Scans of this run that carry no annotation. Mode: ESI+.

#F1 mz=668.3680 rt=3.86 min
         Peak           m/z интенсивность
=========================================
            1      150.0900           362
            2      151.0941            96
            3      275.1697           140
            4      293.1088            87
            5      293.1874           131
            6      318.1794           166
            7      400.1858            96
            8      474.6968            96
            9      479.0082            96
           10      547.3326            93
           11      622.0385           117
           12      639.1127            93
           13      653.3273            87
           14      668.3663          1000

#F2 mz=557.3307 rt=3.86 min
         Peak           m/z интенсивность
=========================================
            1       89.0612          1000
            2      133.0851           335
            3      133.1098           116
            4      168.1130           138
            5      177.1110           157
            6      188.1007           157
            7      210.1185           210
            8      221.1114           100
            9      221.1388           260
           10      234.1153           113
           11      254.1427           179
           12      265.1628           213
           13      329.0499           119
           14      437.0136           116

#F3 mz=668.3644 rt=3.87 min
         Peak           m/z интенсивность
=========================================
            1       98.9868            81
            2      129.0948            81
            3      195.1237            81
            4      253.0409            84
            5      275.1745           146
            6      492.9815            94
            7      543.2773            89
            8      594.0297            86
            9      619.7220            94
           10      622.0312           167
           11      624.3680            89
           12      625.3705           108
           13      627.7441           119
           14      668.3640          1000

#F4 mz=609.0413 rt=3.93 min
         Peak           m/z интенсивность
=========================================
            1       89.0605           544
            2      102.0667           154
            3      113.0577           340
            4      124.0792           292
            5      133.0845          1000
            6      155.0981           283
            7      177.1113           698
            8      180.1077           214
            9      199.1264           459
           10      210.1154           173
           11      221.1392           358
           12      309.1878           135
           13      317.7028           132
           14      607.3062           164

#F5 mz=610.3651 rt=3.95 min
         Peak           m/z интенсивность
=========================================
            1       89.0581           130
            2      133.0865           254
            3      155.0965           149
            4      168.1077           191
            5      175.0989           229
            6      177.1103           202
            7      180.1024           273
            8      225.0680           108
            9      258.1595           135
           10      271.1735           122
           11      275.1688           135
           12      485.2712           105
           13      501.8396            94
           14      610.3646          1000

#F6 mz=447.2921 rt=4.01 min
         Peak           m/z интенсивность
=========================================
            1      103.0520            28
            2      125.0935            30
            3      135.0660            28
            4      235.1330            30
            5      331.2266            40
            6      372.1601            31
            7      389.1188            34
            8      428.3087            75
            9      429.0325            29
           10      429.3181           124
           11      430.3316            37
           12      431.3320            35
           13      445.0392            30
           14      447.2953          1000

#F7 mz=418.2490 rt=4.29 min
         Peak           m/z интенсивность
=========================================
            1      115.0553           375
            2      141.0895           417
            3      146.0163           430
            4      198.1223           361
            5      205.1568           430
            6      283.1432           473
            7      310.2310           403
            8      371.2371           778
            9      373.9329           570
           10      398.2342           389
           11      399.0698           375
           12      401.0025           375
           13      416.3155           361
           14      418.2459          1000

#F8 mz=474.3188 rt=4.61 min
         Peak           m/z интенсивность
=========================================
            1       86.0598           318
            2      131.0826           318
            3      152.0219           307
            4      185.0406           330
            5      216.1447           330
            6      249.1783           318
            7      389.1118           352
            8      407.2666           420
            9      409.2867           545
           10      456.2723           341
           11      465.1129           432
           12      472.2931           466
           13      472.3437          1000
           14      474.3212           989

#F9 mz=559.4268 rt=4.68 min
         Peak           m/z интенсивность
=========================================
            1       89.0619           236
            2      111.0487           250
            3      117.0913          1000
            4      175.1227           431
            5      233.1754           472
            6      247.0869           215
            7      258.2795           243
            8      274.8995           222
            9      291.2118           319
           10      364.2404           222
           11      472.2076           229
           12      493.9487           208
           13      541.4006           465
           14      559.4263           486

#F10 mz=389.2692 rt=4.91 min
         Peak           m/z интенсивность
=========================================
            1       97.0641            95
            2      109.0641           126
            3      121.1033           106
            4      163.1137           128
            5      211.1474           133
            6      215.1827            97
            7      327.2668           122
            8      335.2403           114
            9      337.2444           135
           10      353.2440           197
           11      355.2604           124
           12      371.2570           205
           13      373.2731           205
           14      389.2704          1000

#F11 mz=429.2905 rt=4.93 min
         Peak           m/z интенсивность
=========================================
            1      133.0620            66
            2      137.0454            78
            3      159.1139            85
            4      199.0936            90
            5      224.9990            61
            6      241.1433            63
            7      269.1898            70
            8      277.0156            95
            9      286.2010            99
           10      287.1882            78
           11      393.2711            73
           12      399.1952            75
           13      414.8999            78
           14      429.2844          1000

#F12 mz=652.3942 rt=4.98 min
         Peak           m/z интенсивность
=========================================
            1      185.0592            82
            2      199.0615            94
            3      308.8743           114
            4      325.1638            77
            5      339.2107            80
            6      356.8890            80
            7      391.8683            85
            8      413.2344            82
            9      457.3250            80
           10      560.9955            88
           11      649.3601            94
           12      650.3256            91
           13      650.5018            91
           14      652.3978          1000

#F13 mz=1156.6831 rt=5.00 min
         Peak           m/z интенсивность
=========================================
            1      212.1645           214
            2      213.1701           178
            3      214.0794           183
            4      232.0931           227
            5      356.2160           186
            6      425.2377           344
            7      426.2409           178
            8      538.3287           194
            9      556.3351           424
           10      601.3647           238
           11      602.3643           183
           12      945.5339           209
           13      946.5294           305
           14     1156.6820          1000

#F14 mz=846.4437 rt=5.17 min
         Peak           m/z интенсивность
=========================================
            1      119.0866           480
            2      121.0882            92
            3      135.0781           227
            4      199.0198           129
            5      219.0932           109
            6      231.1438            98
            7      281.1308           204
            8      357.1475           141
            9      415.2113          1000
           10      416.2205           227
           11      432.2344           339
           12      434.2511            92
           13      437.1951           615
           14      841.8010           112

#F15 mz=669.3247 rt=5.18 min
         Peak           m/z интенсивность
=========================================
            1      264.3123           108
            2      335.1584           252
            3      343.0941            91
            4      344.1382           173
            5      357.1430          1000
            6      358.1542           210
            7      359.1430            99
            8      375.1368            88
            9      375.1861           119
           10      377.1604           119
           11      489.7449            85
           12      648.1987            85
           13      649.1772           108
           14      667.3201           145

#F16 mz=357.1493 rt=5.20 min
         Peak           m/z интенсивность
=========================================
            1      188.1142            97
            2      227.1388            87
            3      234.0531            68
            4      261.1834            65
            5      324.2371            55
            6      327.1888            97
            7      332.1942            55
            8      334.1948            52
            9      337.2224           113
           10      355.2366           203
           11      357.1499          1000

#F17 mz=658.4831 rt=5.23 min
         Peak           m/z интенсивность
=========================================
            1      117.0907          1000
            2      159.1495           110
            3      175.1322           366
            4      187.1417            81
            5      233.1792           166
            6      237.0827            73
            7      239.1968            87
            8      343.1334           253
            9      349.2279            96
           10      357.1488           140
           11      407.2985            90
           12      600.2778           105
           13      655.3518           134
           14      656.9539           110

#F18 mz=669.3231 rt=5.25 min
         Peak           m/z интенсивность
=========================================
            1      103.0726            84
            2      131.0715            94
            3      323.1633            97
            4      349.2686            84
            5      357.1488          1000
            6      357.3841            94
            7      358.1478           341
            8      359.1523           328
            9      363.2359            88
           10      371.2137            94
           11      378.1558            94
           12      526.1260           100
           13      541.9585            88
           14      655.8195           100

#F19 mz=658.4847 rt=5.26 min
         Peak           m/z интенсивность
=========================================
            1      115.0737            86
            2      117.0896          1000
            3      118.0969           130
            4      173.1114            81
            5      175.1309           551
            6      177.1096           100
            7      233.1746           367
            8      234.1798            77
            9      291.2141           149
           10      335.1712            79
           11      357.1474           119
           12      389.2609            86
           13      493.2396            72
           14      574.2425            72

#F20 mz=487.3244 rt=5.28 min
         Peak           m/z интенсивность
=========================================
            1      121.1012           135
            2      210.1146           139
            3      258.9915           199
            4      359.2413           142
            5      369.1446           145
            6      389.2756           152
            7      419.1836           281
            8      421.1282           233
            9      426.1212           145
           10      442.1797           206
           11      444.1460           267
           12      445.4851           122
           13      485.0348           149
           14      487.3226          1000

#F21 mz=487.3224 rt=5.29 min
         Peak           m/z интенсивность
=========================================
            1      173.1342            86
            2      191.1074            96
            3      203.1442            91
            4      355.2190            81
            5      413.2486           104
            6      419.1730           143
            7      420.2606            83
            8      421.1409           169
            9      423.1682           102
           10      442.1910           120
           11      444.1461           128
           12      451.5186            91
           13      484.2962           148
           14      487.3269          1000

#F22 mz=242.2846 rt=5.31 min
         Peak           m/z интенсивность
=========================================
            1       85.1002            51
            2       95.0818           123
            3      109.0999            68
            4      155.1398            44
            5      168.9244            62
            6      183.1359            42
            7      186.1466            57
            8      242.2854          1000

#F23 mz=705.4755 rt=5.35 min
         Peak           m/z интенсивность
=========================================
            1      161.1322            69
            2      164.1580            54
            3      201.1742            72
            4      203.1840            62
            5      207.1363            79
            6      215.1816            54
            7      337.2650            65
            8      339.2678            95
            9      357.1476           110
           10      357.2796          1000
           11      358.2804           279
           12      371.1674            81
           13      375.2937           184
           14      612.8794            58

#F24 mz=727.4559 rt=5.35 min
         Peak           m/z интенсивность
=========================================
            1      145.1593            64
            2      357.2778            74
            3      358.2677            67
            4      415.2789          1000
            5      416.2864           434
            6      417.2597            64
            7      433.3021           189
            8      434.2956            99
            9      557.8159            58
           10      665.3058            66
           11      677.7703            70
           12      703.3123            58
           13      724.3243            90
           14      725.7870            70

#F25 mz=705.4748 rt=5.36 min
         Peak           m/z интенсивность
=========================================
            1      215.1776            90
            2      221.1548            47
            3      247.1715            50
            4      261.1846            61
            5      337.2565            66
            6      339.2743            54
            7      355.2604           221
            8      356.2643            89
            9      357.2778          1000
           10      358.2814           131
           11      373.2726           195
           12      374.2660            53
           13      374.2975            54
           14      375.2892           109

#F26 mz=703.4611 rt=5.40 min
         Peak           m/z интенсивность
=========================================
            1      101.0992           102
            2      121.0661            90
            3      183.1181           131
            4      225.1610           102
            5      259.1722            93
            6      319.2372           163
            7      337.2474           358
            8      355.2630           532
            9      356.2633           285
           10      357.1500           209
           11      357.2709           422
           12      371.1607           230
           13      373.2730          1000
           14      374.2686           137

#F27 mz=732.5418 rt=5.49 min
         Peak           m/z интенсивность
=========================================
            1      131.0709           267
            2      141.0695           343
            3      143.0818           295
            4      270.1261           314
            5      367.1066           276
            6      371.1516           524
            7      383.1540           371
            8      401.1709           333
            9      435.1982           276
           10      475.1975           286
           11      717.3715           267
           12      729.3350           428
           13      729.4568           286
           14      732.5506          1000

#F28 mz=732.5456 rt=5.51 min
         Peak           m/z интенсивность
=========================================
            1      131.0685           152
            2      135.0804           133
            3      185.1328           129
            4      227.1837           129
            5      240.1501           124
            6      300.0217           157
            7      356.9682           176
            8      464.2236           119
            9      515.7943           119
           10      550.3054           167
           11      573.2908           162
           12      672.4199           133
           13      730.2727           152
           14      732.5526          1000

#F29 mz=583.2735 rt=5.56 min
         Peak           m/z интенсивность
=========================================
            1      133.0972            25
            2      145.1023            75
            3      173.1346            25
            4      199.1728            28
            5      201.1643           147
            6      202.1640            66
            7      343.1907            30
            8      403.2057            35
            9      463.2310            47
           10      464.2318            41
           11      523.2532           182
           12      524.2443            59
           13      581.2877            50
           14      583.2742          1000

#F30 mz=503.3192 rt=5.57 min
         Peak           m/z интенсивность
=========================================
            1      107.0823            10
            2      119.0839            13
            3      145.0951            16
            4      199.1709            24
            5      201.1631           107
            6      202.1626            15
            7      249.1841            14
            8      440.1642            11
            9      441.1405            13
           10      458.1684            16
           11      459.1571            11
           12      460.1570            17
           13      501.2752            12
           14      503.3195          1000

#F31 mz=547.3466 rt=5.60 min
         Peak           m/z интенсивность
=========================================
            1      247.2218            23
            2      270.1179            20
            3      327.6537            29
            4      357.1973            18
            5      367.2625            19
            6      379.6504            18
            7      396.1891            19
            8      423.1532            20
            9      428.2850            21
           10      449.3093            24
           11      504.3128            21
           12      545.3621           221
           13      545.7633            22
           14      547.3447          1000

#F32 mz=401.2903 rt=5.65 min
         Peak           m/z интенсивность
=========================================
            1       90.9476            72
            2      131.9745            66
            3      133.0648            99
            4      141.1235            75
            5      277.1007            72
            6      311.2005            81
            7      328.1980            90
            8      332.9326            81
            9      362.8506            90
           10      367.0022           196
           11      376.8502           105
           12      399.2664            90
           13      399.3340            69
           14      401.2873          1000

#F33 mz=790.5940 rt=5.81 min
         Peak           m/z интенсивность
=========================================
            1      117.0894           618
            2      175.0967           427
            3      175.1408           449
            4      221.1401           382
            5      305.1693           528
            6      349.1754           427
            7      447.7515           427
            8      472.2315           348
            9      547.2571           461
           10      587.3578           393
           11      693.4818           472
           12      755.1954           360
           13      774.5956           371
           14      790.6015          1000

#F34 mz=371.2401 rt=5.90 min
         Peak           m/z интенсивность
=========================================
            1      116.0702            82
            2      124.9528           109
            3      149.1337            82
            4      183.1065            85
            5      185.0451           124
            6      204.8550            79
            7      281.0723            91
            8      310.2960            88
            9      320.7526           106
           10      337.2573            82
           11      353.2582           115
           12      369.2875            82
           13      369.3961           115
           14      371.2398          1000

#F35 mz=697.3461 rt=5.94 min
         Peak           m/z интенсивность
=========================================
            1      173.1313           111
            2      217.1484           120
            3      336.1864           114
            4      350.2346           114
            5      385.1850           135
            6      574.3151           114
            7      575.3157           161
            8      577.2949           123
            9      635.3333           258
           10      636.3748           194
           11      637.3119           299
           12      638.3293           199
           13      695.3623          1000
           14      697.3484           589

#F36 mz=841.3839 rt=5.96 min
         Peak           m/z интенсивность
=========================================
            1      181.1008            51
            2      279.2092           102
            3      280.2107            47
            4      500.2983            49
            5      601.2932            66
            6      661.3304            90
            7      721.3315            69
            8      722.3588            74
            9      743.6685            59
           10      779.3839            86
           11      781.3867           123
           12      782.3619            75
           13      839.4058           240
           14      841.3865          1000

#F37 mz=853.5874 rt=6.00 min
         Peak           m/z интенсивность
=========================================
            1      118.0847            25
            2      143.0839            30
            3      175.1389            30
            4      180.1124            30
            5      194.0503            26
            6      324.2379            36
            7      454.2319            30
            8      669.8766            30
            9      793.3745            68
           10      795.3655            44
           11      800.1913            29
           12      849.6402            30
           13      851.4076            35
           14      853.5881          1000

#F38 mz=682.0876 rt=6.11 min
         Peak           m/z интенсивность
=========================================
            1       80.0547           246
            2       89.0604           548
            3      133.0836           294
            4      165.0920           333
            5      166.0896           440
            6      177.1110           881
            7      188.1034           353
            8      221.1368           238
            9      247.2060           258
           10      291.2320           238
           11      363.1734           262
           12      680.1126           659
           13      680.4371           655
           14      682.0870          1000

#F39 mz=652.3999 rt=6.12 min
         Peak           m/z интенсивность
=========================================
            1       87.0423           267
            2       89.0598           697
            3      127.1457           263
            4      133.0848           987
            5      147.0789           403
            6      166.0885           313
            7      177.1129           617
            8      199.1286           267
            9      221.1384           297
           10      407.2076           237
           11      451.2311           310
           12      539.2876           283
           13      650.7475           467
           14      652.3968          1000

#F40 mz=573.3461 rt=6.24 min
         Peak           m/z интенсивность
=========================================
            1       89.0592           137
            2      133.0850            88
            3      177.1111            44
            4      227.1994          1000
            5      228.2023           157
            6      247.2050            46
            7      375.1968            44
            8      553.3957           151
            9      554.3949            79
           10      570.4219           296
           11      570.8691            61
           12      571.3665            64
           13      571.4261            97
           14      573.3442           442

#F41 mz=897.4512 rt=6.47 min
         Peak           m/z интенсивность
=========================================
            1      477.3049            42
            2      537.3259            42
            3      597.3406            68
            4      657.3594            77
            5      717.3801            42
            6      718.3887            43
            7      775.4105            42
            8      777.4080           119
            9      833.4470            46
           10      835.4376            78
           11      837.4285           185
           12      895.4697           249
           13      895.5917            45
           14      897.4500          1000

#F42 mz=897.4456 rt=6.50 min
         Peak           m/z интенсивность
=========================================
            1      135.1148            51
            2      253.1970            60
            3      537.3084            73
            4      538.3203            63
            5      597.3500            81
            6      657.3630           132
            7      658.3557            67
            8      715.4055            63
            9      775.4334           103
           10      777.4011            56
           11      837.4521           107
           12      838.4218            91
           13      895.4599           198
           14      897.4495          1000

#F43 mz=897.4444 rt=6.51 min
         Peak           m/z интенсивность
=========================================
            1      133.0862            50
            2      187.1463            65
            3      335.2706            55
            4      537.3202            94
            5      597.3360           139
            6      657.3657           147
            7      717.3823           131
            8      718.3925           110
            9      775.4266            55
           10      777.3997            87
           11      778.4085            60
           12      837.4255           111
           13      895.4655           207
           14      897.4528          1000

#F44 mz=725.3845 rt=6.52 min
         Peak           m/z интенсивность
=========================================
            1      131.0875           128
            2      147.1143           224
            3      186.1399           131
            4      213.1556           149
            5      483.3111           122
            6      485.2850           352
            7      544.3297           176
            8      545.3008           257
            9      603.3534           257
           10      605.3438           388
           11      663.3834           122
           12      665.3491          1000
           13      666.3554           412
           14      723.4005           549

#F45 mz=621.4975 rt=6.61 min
         Peak           m/z интенсивность
=========================================
            1      321.2399          1000
            2      322.2432           215
            3      540.0077            44

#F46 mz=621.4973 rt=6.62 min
         Peak           m/z интенсивность
=========================================
            1      243.9414            48
            2      245.9373            94
            3      269.9357            48
            4      289.9437            62
            5      321.2395          1000
            6      322.2414           172
            7      331.9529            55
            8      393.9713            45
            9      413.9786            43
           10      455.9829            49
           11      475.9941            52
           12      477.9907            77
           13      540.0047           182
           14      558.0146            64

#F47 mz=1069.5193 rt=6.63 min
         Peak           m/z интенсивность
=========================================
            1      296.1843            75
            2      343.2293            88
            3      770.4058           101
            4      829.4350            77
            5      830.4564            79
            6      889.4630           132
            7      891.4877            79
            8      949.4833            79
            9      950.4710            75
           10     1009.5035           196
           11     1010.5164           126
           12     1040.9043            80
           13     1067.5505           269
           14     1069.5229          1000

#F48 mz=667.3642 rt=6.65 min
         Peak           m/z интенсивность
=========================================
            1      133.0988           204
            2      135.1197           171
            3      229.1990           136
            4      389.2397           116
            5      427.2915           151
            6      485.3185           111
            7      545.3409           186
            8      547.3271           307
            9      605.3849           166
           10      607.3457           511
           11      608.3345           181
           12      664.4670           408
           13      665.3938           549
           14      667.3663          1000

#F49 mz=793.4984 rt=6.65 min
         Peak           m/z интенсивность
=========================================
            1       89.0614           115
            2      102.0671           117
            3      124.0810            72
            4      241.1962           123
            5      297.7325            78
            6      341.2544            63
            7      369.2813            90
            8      485.2965            65
            9      497.2711            88
           10      606.2957           102
           11      646.4872            98
           12      747.4833            96
           13      790.5710           143
           14      793.4936          1000

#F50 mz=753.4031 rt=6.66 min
         Peak           m/z интенсивность
=========================================
            1       95.0861            42
            2      161.1269            59
            3      177.1140            92
            4      453.2915            92
            5      489.5360            45
            6      513.3209           166
            7      573.3337            93
            8      633.3629           143
            9      634.3582            61
           10      691.4047            64
           11      693.3897           211
           12      751.4306           139
           13      751.5187           119
           14      753.4041          1000

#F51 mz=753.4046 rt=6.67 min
         Peak           m/z интенсивность
=========================================
            1      157.1240           116
            2      177.1597            71
            3      453.3009            86
            4      513.3198           156
            5      514.3243            98
            6      573.3267           114
            7      633.3619            89
            8      691.4061           151
            9      693.3877           368
           10      694.3952           182
           11      750.4742            87
           12      751.4340           238
           13      751.5225           133
           14      753.4007          1000

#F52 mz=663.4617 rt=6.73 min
         Peak           m/z интенсивность
=========================================
            1      133.0982           112
            2      135.1193           119
            3      166.0855           134
            4      197.8712           112
            5      343.2999           207
            6      485.3265           131
            7      487.3050           170
            8      547.3262           241
            9      585.3673           112
           10      605.3824           119
           11      607.3486           209
           12      626.8402           131
           13      661.4151           151
           14      663.4666          1000

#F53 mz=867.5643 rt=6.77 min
         Peak           m/z интенсивность
=========================================
            1      102.0675            44
            2      144.0737            52
            3      154.0760            40
            4      169.1024            57
            5      255.2321            48
            6      256.2311            76
            7      287.1457            42
            8      382.8802            42
            9      389.1884            53
           10      423.7430            44
           11      631.1832            42
           12      804.5178            44
           13      864.6483            42
           14      867.5713          1000

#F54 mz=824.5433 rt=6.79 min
         Peak           m/z интенсивность
=========================================
            1      221.1307            56
            2      256.2437            77
            3      548.7452            66
            4      583.3293           115
            5      662.8206            62
            6      700.6921            56
            7      711.3294            86
            8      723.4619            60
            9      787.4221            60
           10      802.3654            56
           11      821.4823            60
           12      821.5209            77
           13      822.4710            85
           14      824.5438          1000

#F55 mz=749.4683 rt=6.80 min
         Peak           m/z интенсивность
=========================================
            1      173.1248            92
            2      311.2721           241
            3      371.3032           143
            4      393.2788           102
            5      513.3242           184
            6      514.3159           108
            7      631.3572           102
            8      633.3766            94
            9      671.4131           112
           10      691.4097           102
           11      693.3787           413
           12      694.3920           108
           13      746.4651           114
           14      749.4683          1000

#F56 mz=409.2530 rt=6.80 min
         Peak           m/z интенсивность
=========================================
            1       80.9479            63
            2       95.0854            59
            3      121.1056            46
            4      123.1130            59
            5      207.2125           115
            6      208.0450            57
            7      208.1376            59
            8      229.2110            52
            9      337.3225            50
           10      347.2582            73
           11      349.2347           233
           12      350.2367            52
           13      407.2706            61
           14      409.2582          1000

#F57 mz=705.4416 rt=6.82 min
         Peak           m/z интенсивность
=========================================
            1      128.1016            32
            2      131.0846            38
            3      184.0715            98
            4      255.2315            68
            5      257.2391            56
            6      291.1867            32
            7      295.2287            38
            8      490.2487            33
            9      521.2864            34
           10      525.0543            41
           11      549.3626            32
           12      647.3973            82
           13      703.5016            40
           14      705.4388          1000

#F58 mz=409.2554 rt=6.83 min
         Peak           m/z интенсивность
=========================================
            1       84.0177            39
            2       99.1188            21
            3      134.0822            26
            4      137.1337            44
            5      140.1455            22
            6      151.0769            25
            7      224.0854            31
            8      287.1636            22
            9      327.1620            20
           10      349.2330           106
           11      407.1595            28
           12      407.2036            40
           13      407.2830            54
           14      409.2571          1000

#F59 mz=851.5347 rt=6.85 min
         Peak           m/z интенсивность
=========================================
            1      199.1716            90
            2      216.0736           106
            3      230.2011            95
            4      231.1772            92
            5      552.3299           111
            6      611.3445            84
            7      671.3961           140
            8      791.4350           229
            9      805.5391           206
           10      847.5169            92
           11      847.5758            95
           12      848.4946           148
           13      849.4591            95
           14      851.5406          1000

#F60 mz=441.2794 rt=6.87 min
         Peak           m/z интенсивность
=========================================
            1       87.0416            28
            2      106.0174            37
            3      188.0339            36
            4      215.0487            42
            5      231.0856            31
            6      315.1866            48
            7      370.8441            31
            8      383.2781            60
            9      385.2101            42
           10      427.3082            28
           11      438.2215            31
           12      438.4964            33
           13      439.3628            91
           14      441.2824          1000

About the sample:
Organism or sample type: Homo sapiens
MS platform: maXis impact HD
Method: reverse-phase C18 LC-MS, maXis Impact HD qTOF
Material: stool (fecal swab)
Extract: 90% ethanol-water
Project: American Gut Phase 1 - Metabolomics
Tags: human, stool, fecal, metabolome
Repository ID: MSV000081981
